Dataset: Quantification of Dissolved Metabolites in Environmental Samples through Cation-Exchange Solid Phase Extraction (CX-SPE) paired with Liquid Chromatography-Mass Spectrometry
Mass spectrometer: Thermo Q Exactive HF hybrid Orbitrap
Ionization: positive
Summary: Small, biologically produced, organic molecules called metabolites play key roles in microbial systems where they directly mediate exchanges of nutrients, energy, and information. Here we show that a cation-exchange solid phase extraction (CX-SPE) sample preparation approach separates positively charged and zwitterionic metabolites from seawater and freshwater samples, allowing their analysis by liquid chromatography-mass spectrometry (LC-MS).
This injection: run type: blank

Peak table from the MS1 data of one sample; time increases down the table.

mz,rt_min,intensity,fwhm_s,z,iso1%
129.957,21.26,3.5e4,246,-,-
142.948,21.28,2.1e4,176,-,-
326.851,21.28,1.8e4,37,-,-
416.842,21.28,1.6e4,69,-,-
376.849,21.30,3.3e4,117,-,-
82.027,21.31,1.4e4,68,-,-
180.044,21.33,8.6e4,243,-,-
226.904,21.33,3.5e4,177,-,-
116.002,21.33,3.3e4,148,-,-
290.884,21.33,3.0e4,174,-,-
446.846,21.33,2.5e4,90,-,-
526.883,21.33,1.7e4,31,-,-
141.051,21.33,1.6e4,113,-,-
96.958,21.35,4.4e4,214,-,-
402.883,21.35,3.5e4,190,-,-
184.920,21.35,2.9e4,218,-,-
424.864,21.35,2.4e4,70,-,-
102.013,21.35,1.9e4,93,-,-
250.892,21.36,5.0e4,193,-,-
294.874,21.36,1.9e4,124,-,-
202.933,21.39,3.0e4,149,-,-
136.950,21.39,2.9e4,178,-,-
252.025,21.39,2.7e4,258,-,-
208.939,21.39,2.3e4,160,-,-
197.017,21.39,2.2e4,161,-,-
353.936,21.39,1.8e4,143,-,-
270.885,21.41,9.8e4,242,-,-
161.050,21.41,5.4e4,146,-,-
120.024,21.41,4.0e4,118,-,-
380.875,21.41,3.5e4,140,-,-
212.936,21.41,1.6e4,9,-,-
186.944,21.41,1.4e4,116,-,-
340.882,21.43,7.4e4,143,-,-
186.912,21.43,3.8e4,191,-,-
119.040,21.43,3.8e4,158,-,-
438.844,21.43,1.5e4,25,-,-
292.876,21.44,4.5e4,170,-,-
61.042,21.46,3.8e4,14,-,-
300.885,21.48,3.0e4,194,-,-
162.929,21.49,6.8e4,179,-,-
203.956,21.49,3.4e4,161,-,-
139.087,21.52,1.4e5,4,-,-
76.076,21.52,1.4e5,5,-,-
130.061,21.52,1.3e5,4,-,-
105.066,21.52,1.3e5,5,-,-
134.071,21.52,1.2e5,4,-,-
148.087,21.52,1.1e5,4,-,-
112.076,21.52,1.0e5,4,-,-
195.088,21.52,9.8e4,4,-,-
86.072,21.52,9.0e4,6,-,-
84.081,21.52,8.9e4,6,-,-
137.071,21.52,8.6e4,4,-,-
150.066,21.52,7.2e4,7,-,-
164.093,21.52,6.8e4,8,-,-
151.087,21.52,6.0e4,4,-,-
169.097,21.52,4.6e4,4,-,-
